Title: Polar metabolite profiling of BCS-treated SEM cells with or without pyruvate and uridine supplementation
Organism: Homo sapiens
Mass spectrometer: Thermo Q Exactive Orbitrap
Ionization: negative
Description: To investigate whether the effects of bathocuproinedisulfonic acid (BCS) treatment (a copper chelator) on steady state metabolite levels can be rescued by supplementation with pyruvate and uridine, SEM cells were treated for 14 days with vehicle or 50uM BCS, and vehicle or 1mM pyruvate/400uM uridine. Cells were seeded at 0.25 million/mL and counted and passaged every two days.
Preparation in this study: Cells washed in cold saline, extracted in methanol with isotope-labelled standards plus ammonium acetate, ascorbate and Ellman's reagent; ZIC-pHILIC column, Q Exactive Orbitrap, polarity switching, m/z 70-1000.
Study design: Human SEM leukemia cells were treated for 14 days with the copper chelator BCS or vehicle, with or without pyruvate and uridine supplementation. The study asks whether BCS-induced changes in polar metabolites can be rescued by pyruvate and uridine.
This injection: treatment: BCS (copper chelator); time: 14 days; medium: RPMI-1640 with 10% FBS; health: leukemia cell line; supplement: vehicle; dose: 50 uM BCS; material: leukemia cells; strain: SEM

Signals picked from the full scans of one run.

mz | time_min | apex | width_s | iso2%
408.046 | 6.20 | 4.0e5 | 6 | -
427.054 | 6.20 | 4.0e5 | 3 | -
122.991 | 6.20 | 3.5e5 | 7 | -
395.000 | 6.20 | 3.0e5 | 10 | -
325.185 | 6.20 | 2.8e5 | 34 | -
230.990 | 6.20 | 2.3e5 | 6 | -
394.759 | 6.20 | 2.2e5 | 7 | -
237.124 | 6.20 | 2.1e5 | 37 | -
185.155 | 6.20 | 1.8e5 | 16 | -
100.012 | 6.20 | 1.6e5 | 24 | -
232.974 | 6.20 | 1.5e5 | 3 | -
427.940 | 6.20 | 1.4e5 | 3 | -
407.062 | 6.20 | 1.4e5 | 6 | -
154.996 | 6.20 | 1.4e5 | 13 | -
423.059 | 6.20 | 1.4e5 | 4 | -
242.982 | 6.20 | 1.3e5 | 6 | -
389.053 | 6.20 | 1.1e5 | 13 | -
100.004 | 6.20 | 1.0e5 | 12 | -
425.004 | 6.20 | 9.9e4 | 4 | -
122.007 | 6.20 | 7.7e4 | 31 | -
277.994 | 6.20 | 7.5e4 | 4 | -
153.946 | 6.20 | 7.4e4 | 21 | -
428.934 | 6.20 | 7.3e4 | 4 | -
382.063 | 6.20 | 7.2e4 | 9 | -
228.001 | 6.20 | 6.6e4 | 7 | -
558.024 | 6.22 | 5.9e4 | 37 | -
217.020 | 6.23 | 1.0e6 | 64 | -
146.046 | 6.23 | 7.4e4 | 9 | -
269.212 | 6.23 | 6.7e4 | 20 | -
459.905 | 6.25 | 5.7e4 | 19 | -
538.012 | 6.25 | 4.7e5 | 27 | -
129.092 | 6.25 | 4.3e5 | 146 | -
316.040 | 6.25 | 3.7e5 | 46 | -
557.023 | 6.25 | 2.5e5 | 31 | -
278.012 | 6.25 | 2.1e5 | 52 | -
781.954 | 6.25 | 1.3e5 | 28 | -
144.111 | 6.25 | 1.3e5 | 13 | -
200.986 | 6.25 | 1.3e5 | 22 | -
154.004 | 6.25 | 1.2e5 | 10 | -
96.009 | 6.25 | 7.7e4 | 12 | -
197.913 | 6.25 | 7.1e4 | 21 | -
155.071 | 6.25 | 6.9e4 | 9 | -
163.076 | 6.25 | 6.5e4 | 10 | -
293.997 | 6.25 | 6.1e4 | 19 | -
173.082 | 6.25 | 5.7e4 | 6 | -
115.040 | 6.28 | 3.7e5 | 141 | -
108.003 | 6.28 | 2.3e5 | 22 | -
106.996 | 6.28 | 2.1e5 | 6 | -
563.007 | 6.28 | 1.1e5 | 45 | -
137.024 | 6.28 | 1.1e5 | 15 | -
385.979 | 6.28 | 8.7e4 | 17 | -
182.989 | 6.28 | 8.6e4 | 7 | -
119.035 | 6.28 | 7.9e4 | 9 | -
122.033 | 6.28 | 6.6e4 | 18 | -
111.020 | 6.28 | 6.4e4 | 9 | -
141.092 | 6.28 | 6.2e4 | 6 | -
275.037 | 6.30 | 9.9e4 | 36 | -
123.999 | 6.30 | 5.7e5 | 16 | -
218.024 | 6.30 | 1.3e5 | 34 | -
205.160 | 6.30 | 7.6e4 | 15 | -
185.112 | 6.30 | 7.5e4 | 9 | -
577.003 | 6.33 | 1.4e5 | 46 | -
118.041 | 6.33 | 1.0e5 | 37 | -
203.017 | 6.33 | 8.0e4 | 18 | -
274.889 | 6.33 | 7.8e4 | 15 | -
220.007 | 6.33 | 6.1e4 | 22 | -
363.030 | 6.34 | 1.4e5 | 51 | -
203.083 | 6.35 | 5.3e5 | 18 | -
780.952 | 6.35 | 3.8e5 | 48 | -
277.018 | 6.35 | 3.7e5 | 39 | -
233.155 | 6.35 | 2.3e5 | 161 | -
91.029 | 6.35 | 7.7e4 | 9 | -
362.808 | 6.35 | 7.7e4 | 36 | -
290.013 | 6.35 | 7.6e4 | 19 | -
363.177 | 6.35 | 7.6e4 | 36 | -
291.160 | 6.35 | 5.7e4 | 9 | -
275.044 | 6.37 | 1.2e5 | 48 | -
728.995 | 6.37 | 1.1e6 | 40 | -
748.981 | 6.37 | 3.7e5 | 36 | -
353.007 | 6.37 | 3.4e5 | 77 | -
148.044 | 6.37 | 3.2e5 | 16 | -
362.969 | 6.37 | 2.5e5 | 26 | -
274.997 | 6.37 | 2.4e5 | 26 | -
338.015 | 6.37 | 2.2e5 | 84 | -
197.978 | 6.37 | 1.8e5 | 22 | -
288.041 | 6.37 | 1.0e5 | 6 | -
80.891 | 6.37 | 9.6e4 | 18 | -
159.066 | 6.37 | 8.9e4 | 22 | -
131.071 | 6.37 | 8.8e4 | 6 | -
139.998 | 6.37 | 8.3e4 | 9 | -
96.009 | 6.37 | 6.7e4 | 19 | -
152.035 | 6.37 | 6.3e4 | 19 | -
363.039 | 6.39 | 1.8e5 | 49 | -
123.009 | 6.40 | 2.4e5 | 63 | -
197.979 | 6.40 | 1.4e5 | 9 | -
216.030 | 6.40 | 1.3e5 | 19 | -
135.945 | 6.40 | 9.1e4 | 16 | -
274.894 | 6.40 | 8.4e4 | 36 | -
244.007 | 6.40 | 8.1e4 | 4 | -
232.007 | 6.40 | 7.1e4 | 15 | -
239.140 | 6.40 | 5.9e4 | 4 | -
320.007 | 6.40 | 5.6e4 | 5 | -
154.058 | 6.42 | 7.3e5 | 18 | -
131.035 | 6.42 | 1.2e5 | 24 | -
802.933 | 6.42 | 9.6e4 | 18 | -
362.813 | 6.42 | 7.1e4 | 13 | -
199.098 | 6.42 | 7.0e4 | 30 | -
159.103 | 6.42 | 6.2e4 | 9 | -
113.061 | 6.42 | 5.7e4 | 10 | -
362.946 | 6.44 | 1.6e5 | 52 | -
274.988 | 6.44 | 1.1e5 | 9 | -
84.332 | 6.45 | 1.3e5 | 9 | -
749.983 | 6.45 | 1.2e5 | 21 | -
177.092 | 6.45 | 1.1e5 | 72 | -
750.980 | 6.45 | 9.6e4 | 6 | -
233.015 | 6.45 | 6.6e4 | 6 | -
100.004 | 6.45 | 6.3e4 | 18 | -
261.010 | 6.47 | 2.0e5 | 40 | -
352.015 | 6.47 | 5.7e5 | 81 | -
593.978 | 6.47 | 3.6e5 | 53 | -
80.780 | 6.47 | 3.4e5 | 39 | -
106.996 | 6.47 | 1.9e5 | 6 | -
350.004 | 6.47 | 1.5e5 | 56 | -
561.987 | 6.47 | 1.4e5 | 30 | -
183.103 | 6.47 | 8.8e4 | 13 | -
200.010 | 6.47 | 7.8e4 | 12 | -
440.970 | 6.47 | 7.7e4 | 29 | -
90.750 | 6.47 | 7.3e4 | 48 | -
168.008 | 6.47 | 5.7e4 | 6 | -
275.001 | 6.50 | 1.6e5 | 6 | -
116.983 | 6.50 | 8.3e4 | 18 | -
275.134 | 6.50 | 8.1e4 | 37 | -
117.056 | 6.50 | 7.6e4 | 9 | -
197.996 | 6.52 | 1.5e5 | 24 | -
219.015 | 6.52 | 1.0e5 | 26 | -
764.954 | 6.52 | 9.8e4 | 9 | -
137.024 | 6.52 | 9.6e4 | 13 | -
731.002 | 6.52 | 9.0e4 | 13 | -
208.986 | 6.52 | 6.8e4 | 9 | -
426.992 | 6.52 | 6.3e4 | 17 | -
337.022 | 6.55 | 2.0e5 | 93 | -
770.962 | 6.55 | 1.2e5 | 36 | -
131.071 | 6.55 | 9.8e4 | 9 | -
204.012 | 6.55 | 8.1e4 | 18 | -
103.040 | 6.55 | 7.9e4 | 8 | -
182.989 | 6.55 | 6.7e4 | 8 | -
185.112 | 6.55 | 6.4e4 | 6 | -
213.150 | 6.55 | 6.4e4 | 13 | -
134.025 | 6.55 | 6.1e4 | 8 | -
715.015 | 6.57 | 1.3e5 | 19 | -
354.011 | 6.57 | 8.0e4 | 26 | -
173.118 | 6.57 | 7.4e4 | 16 | -
574.082 | 6.57 | 6.8e4 | 39 | -
111.020 | 6.57 | 6.5e4 | 13 | -
225.150 | 6.57 | 5.7e4 | 24 | -
699.021 | 6.59 | 1.4e5 | 36 | -
337.012 | 6.60 | 1.1e6 | 104 | -
123.999 | 6.60 | 5.7e5 | 36 | -
425.988 | 6.60 | 3.5e5 | 20 | -
458.903 | 6.60 | 2.7e5 | 82 | -
348.996 | 6.60 | 2.2e5 | 48 | -
197.977 | 6.60 | 1.4e5 | 11 | -
122.033 | 6.60 | 7.2e4 | 16 | -
116.080 | 6.60 | 6.7e4 | 35 | -
553.003 | 6.62 | 1.2e6 | 36 | -
721.002 | 6.62 | 9.9e4 | 27 | -
139.005 | 6.62 | 8.3e4 | 9 | -
170.008 | 6.62 | 7.9e4 | 12 | -
154.996 | 6.62 | 7.8e4 | 9 | -
94.996 | 6.62 | 6.5e4 | 39 | -
129.030 | 6.62 | 6.3e4 | 22 | -
384.975 | 6.65 | 3.9e5 | 47 | -
250.145 | 6.65 | 1.2e5 | 4 | -
200.986 | 6.65 | 8.4e4 | 11 | -
198.061 | 6.65 | 6.0e4 | 27 | -
400.949 | 6.65 | 5.8e4 | 39 | -
409.043 | 6.67 | 1.2e6 | 3 | -
408.059 | 6.67 | 1.0e6 | 3 | -
293.176 | 6.67 | 9.4e5 | 3 | -
130.087 | 6.67 | 8.7e5 | 6 | -
289.037 | 6.67 | 8.6e5 | 3 | -
426.937 | 6.67 | 8.2e5 | 3 | -
586.992 | 6.67 | 7.1e5 | 3 | -
260.993 | 6.67 | 6.5e5 | 3 | 10
275.979 | 6.67 | 5.1e5 | 6 | -
137.105 | 6.67 | 4.6e5 | 6 | -
276.987 | 6.67 | 4.6e5 | 3 | -
350.976 | 6.67 | 4.5e5 | 3 | -
390.049 | 6.67 | 4.4e5 | 6 | -
426.070 | 6.67 | 4.2e5 | 6 | -
416.946 | 6.67 | 3.5e5 | 3 | -
122.991 | 6.67 | 3.5e5 | 6 | -
408.047 | 6.67 | 3.4e5 | 6 | -
427.054 | 6.67 | 3.4e5 | 3 | -
273.976 | 6.67 | 3.1e5 | 3 | -
395.174 | 6.67 | 2.6e5 | 5 | -
407.063 | 6.67 | 2.4e5 | 3 | -
98.743 | 6.67 | 2.3e5 | 6 | -
242.176 | 6.67 | 2.1e5 | 4 | -
151.981 | 6.67 | 2.0e5 | 5 | -
108.003 | 6.67 | 1.8e5 | 6 | -
349.014 | 6.67 | 1.7e5 | 3 | -
394.763 | 6.67 | 1.5e5 | 6 | -
135.971 | 6.67 | 1.5e5 | 56 | -
389.054 | 6.67 | 1.4e5 | 6 | -
277.944 | 6.67 | 1.2e5 | 3 | -
236.105 | 6.67 | 1.1e5 | 3 | -
187.098 | 6.67 | 1.0e5 | 38 | -
183.103 | 6.67 | 8.9e4 | 95 | -
221.155 | 6.67 | 8.5e4 | 4 | -
183.012 | 6.67 | 7.4e4 | 8 | -
367.991 | 6.67 | 7.0e4 | 42 | -
309.171 | 6.67 | 7.0e4 | 9 | -
156.001 | 6.67 | 6.9e4 | 6 | -
277.181 | 6.67 | 5.9e4 | 6 | -
121.029 | 6.70 | 9.8e5 | 61 | -
112.988 | 6.70 | 6.0e5 | 8 | -
554.008 | 6.70 | 2.7e5 | 32 | -
131.024 | 6.70 | 6.1e4 | 6 | -
171.103 | 6.73 | 3.0e5 | 143 | -
154.003 | 6.73 | 6.5e4 | 8 | -
225.150 | 6.73 | 6.0e4 | 3 | -
127.040 | 6.73 | 5.9e4 | 8 | -
236.005 | 6.75 | 2.2e5 | 39 | -
197.995 | 6.75 | 1.3e5 | 21 | -
394.987 | 6.75 | 7.9e4 | 8 | -
154.995 | 6.75 | 7.3e4 | 11 | -
141.092 | 6.75 | 7.0e4 | 27 | -
213.186 | 6.78 | 1.1e5 | 113 | -
135.045 | 6.78 | 6.0e4 | 26 | -
112.988 | 6.80 | 5.8e5 | 6 | -
177.040 | 6.83 | 6.0e5 | 80 | -
131.071 | 6.83 | 8.3e4 | 88 | -
372.994 | 6.83 | 6.1e4 | 34 | -
303.045 | 6.83 | 6.0e4 | 8 | -
138.014 | 6.83 | 5.7e4 | 9 | -
350.975 | 6.85 | 1.2e6 | 3 | -
409.043 | 6.85 | 9.7e5 | 3 | -
426.937 | 6.85 | 9.5e5 | 3 | 16
380.986 | 6.85 | 9.1e5 | 3 | -
366.987 | 6.85 | 7.2e5 | 3 | -
260.993 | 6.85 | 6.8e5 | 3 | -
792.940 | 6.85 | 6.6e5 | 6 | -
408.059 | 6.85 | 5.4e5 | 3 | -
178.992 | 6.85 | 5.1e5 | 6 | -
122.991 | 6.85 | 4.6e5 | 6 | -
274.000 | 6.85 | 4.2e5 | 3 | -
427.054 | 6.85 | 3.7e5 | 3 | -
148.994 | 6.85 | 3.5e5 | 6 | -
586.993 | 6.85 | 3.3e5 | 3 | -
276.987 | 6.85 | 3.3e5 | 3 | -
273.976 | 6.85 | 3.0e5 | 5 | -
408.046 | 6.85 | 2.8e5 | 6 | -
426.070 | 6.85 | 2.7e5 | 4 | -
395.173 | 6.85 | 2.2e5 | 5 | -
398.958 | 6.85 | 1.9e5 | 3 | -
349.014 | 6.85 | 1.8e5 | 3 | -
407.063 | 6.85 | 1.7e5 | 3 | -
270.101 | 6.85 | 1.6e5 | 47 | -
209.003 | 6.85 | 1.6e5 | 41 | -
761.970 | 6.85 | 1.3e5 | 8 | -
172.958 | 6.85 | 1.2e5 | 12 | -
197.977 | 6.85 | 1.1e5 | 14 | -
415.010 | 6.85 | 1.0e5 | 6 | -
185.968 | 6.85 | 8.5e4 | 5 | -
423.059 | 6.85 | 8.4e4 | 5 | -
389.053 | 6.85 | 8.4e4 | 5 | -
222.982 | 6.85 | 8.4e4 | 3 | -
176.028 | 6.85 | 8.1e4 | 5 | -
277.943 | 6.85 | 7.9e4 | 5 | -
207.023 | 6.85 | 7.0e4 | 39 | -
277.994 | 6.85 | 6.9e4 | 6 | -
84.332 | 6.85 | 6.8e4 | 6 | -
406.043 | 6.85 | 6.0e4 | 5 | -
122.033 | 6.88 | 1.0e5 | 30 | -
200.986 | 6.88 | 5.7e4 | 20 | -
395.020 | 6.90 | 6.7e4 | 17 | -
112.012 | 6.90 | 7.0e4 | 26 | -
255.019 | 6.90 | 6.8e4 | 21 | -
721.002 | 6.93 | 8.6e4 | 8 | -
157.087 | 6.95 | 2.5e5 | 143 | -
527.043 | 6.95 | 1.2e5 | 24 | -
365.036 | 6.98 | 1.2e6 | 18 | -
254.015 | 6.98 | 8.6e5 | 47 | -
128.035 | 6.98 | 7.1e5 | 54 | -
356.999 | 6.98 | 2.2e5 | 24 | -
509.033 | 6.98 | 1.1e5 | 15 | -
334.996 | 6.98 | 8.8e4 | 11 | -
173.001 | 6.98 | 6.6e4 | 9 | -
459.905 | 6.98 | 6.2e4 | 8 | -
112.988 | 7.01 | 6.6e5 | 14 | -
175.013 | 7.01 | 1.1e5 | 17 | -
173.118 | 7.01 | 6.1e4 | 15 | -
348.029 | 7.03 | 9.7e4 | 14 | -
132.982 | 7.03 | 8.2e4 | 27 | -
203.023 | 7.03 | 7.2e4 | 12 | -
181.012 | 7.03 | 7.0e4 | 12 | -
129.030 | 7.03 | 6.8e4 | 24 | -
221.030 | 7.03 | 5.7e4 | 9 | -
174.992 | 7.06 | 1.0e5 | 23 | -
228.993 | 7.06 | 9.3e4 | 14 | -
197.979 | 7.06 | 8.6e4 | 9 | -
124.988 | 7.06 | 6.9e4 | 38 | -
145.087 | 7.06 | 5.7e4 | 15 | -
347.026 | 7.08 | 6.1e5 | 14 | -
226.996 | 7.08 | 3.6e5 | 14 | -
364.052 | 7.08 | 1.5e5 | 16 | -
379.015 | 7.08 | 6.2e4 | 16 | -
201.026 | 7.08 | 5.0e5 | 24 | -
129.056 | 7.08 | 2.5e5 | 143 | -
366.040 | 7.08 | 1.6e5 | 21 | -
141.017 | 7.08 | 1.1e5 | 23 | -
217.003 | 7.08 | 8.5e4 | 14 | -
103.004 | 7.08 | 6.6e4 | 26 | -
355.052 | 7.10 | 4.3e5 | 6 | -
337.041 | 7.10 | 1.5e5 | 5 | -
320.063 | 7.11 | 1.1e6 | 5 | -
302.052 | 7.11 | 8.0e5 | 6 | -
163.025 | 7.11 | 4.2e5 | 15 | -
118.041 | 7.11 | 1.1e5 | 83 | -
319.078 | 7.11 | 1.0e5 | 6 | -
113.036 | 7.13 | 9.7e5 | 6 | -
189.004 | 7.13 | 5.8e5 | 45 | -
386.973 | 7.13 | 4.4e5 | 8 | 9
555.003 | 7.13 | 1.5e5 | 5 | -
338.073 | 7.13 | 1.1e5 | 5 | -
137.024 | 7.13 | 1.1e5 | 89 | -
217.083 | 7.13 | 1.0e5 | 8 | -
402.947 | 7.13 | 8.3e4 | 9 | -
359.001 | 7.13 | 6.5e4 | 3 | -
349.053 | 7.15 | 8.3e5 | 6 | 5
323.062 | 7.15 | 3.6e5 | 10 | -
331.042 | 7.15 | 1.2e5 | 4 | -
523.022 | 7.15 | 1.1e5 | 5 | -
639.073 | 7.15 | 8.3e4 | 6 | -
651.092 | 7.15 | 7.2e4 | 9 | -
468.965 | 7.15 | 6.4e4 | 6 | -
119.035 | 7.16 | 1.1e6 | 9 | -
752.977 | 7.16 | 1.0e6 | 7 | 22
730.992 | 7.16 | 9.8e5 | 7 | 20
249.062 | 7.16 | 8.5e5 | 9 | -
340.991 | 7.16 | 5.0e5 | 7 | 16
153.067 | 7.16 | 3.3e5 | 10 | -
782.950 | 7.16 | 2.8e5 | 9 | -
91.249 | 7.16 | 2.4e5 | 9 | -
141.019 | 7.16 | 2.3e5 | 33 | -
774.959 | 7.16 | 2.2e5 | 7 | -
368.982 | 7.16 | 1.8e5 | 9 | -
114.020 | 7.16 | 1.6e5 | 22 | -
207.051 | 7.16 | 1.6e5 | 24 | -
124.991 | 7.16 | 9.8e4 | 6 | -
129.030 | 7.16 | 9.5e4 | 63 | -
351.959 | 7.16 | 9.0e4 | 5 | -
335.059 | 7.16 | 8.6e4 | 80 | -
173.082 | 7.16 | 7.1e4 | 29 | -
185.987 | 7.16 | 5.9e4 | 14 | -
199.098 | 7.16 | 5.8e4 | 15 | -
661.054 | 7.16 | 5.7e4 | 3 | -
557.019 | 7.18 | 3.4e5 | 6 | -
291.008 | 7.18 | 2.8e5 | 9 | -
389.013 | 7.18 | 2.1e5 | 6 | -
439.045 | 7.18 | 1.6e5 | 6 | -
595.974 | 7.18 | 1.4e5 | 7 | -
121.029 | 7.18 | 1.1e6 | 15 | -
120.999 | 7.18 | 8.8e5 | 10 | -
593.959 | 7.18 | 7.5e5 | 9 | 11
565.005 | 7.18 | 6.9e5 | 5 | 13
142.015 | 7.18 | 3.8e5 | 10 | -
189.041 | 7.18 | 3.2e5 | 9 | -
116.035 | 7.18 | 3.0e5 | 15 | -
390.049 | 7.18 | 2.8e5 | 28 | -
292.011 | 7.18 | 2.7e5 | 9 | -
378.988 | 7.18 | 2.6e5 | 7 | -
372.971 | 7.18 | 2.4e5 | 6 | -
333.046 | 7.18 | 2.4e5 | 4 | -
165.067 | 7.18 | 2.2e5 | 10 | -
231.051 | 7.18 | 2.1e5 | 10 | -
187.025 | 7.18 | 2.0e5 | 10 | -
381.969 | 7.18 | 1.9e5 | 8 | -
493.063 | 7.18 | 1.8e5 | 6 | -
153.990 | 7.18 | 1.5e5 | 12 | -
273.073 | 7.18 | 1.5e5 | 10 | -
153.992 | 7.18 | 1.4e5 | 10 | -
127.076 | 7.18 | 1.4e5 | 77 | -
134.049 | 7.18 | 1.3e5 | 9 | -
533.984 | 7.18 | 1.2e5 | 7 | -
389.052 | 7.18 | 1.2e5 | 7 | -
154.996 | 7.18 | 1.2e5 | 10 | -
74.025 | 7.18 | 9.9e4 | 10 | -
161.046 | 7.18 | 9.8e4 | 6 | -
123.056 | 7.18 | 9.7e4 | 6 | -
277.056 | 7.18 | 8.9e4 | 10 | -
289.056 | 7.18 | 8.3e4 | 4 | -
241.035 | 7.18 | 7.9e4 | 7 | -
201.088 | 7.18 | 7.1e4 | 12 | -
247.046 | 7.18 | 6.8e4 | 8 | -
463.012 | 7.18 | 6.6e4 | 7 | -
429.052 | 7.18 | 6.1e4 | 10 | -
564.009 | 7.20 | 1.4e5 | 6 | -
431.094 | 7.20 | 1.4e5 | 10 | -
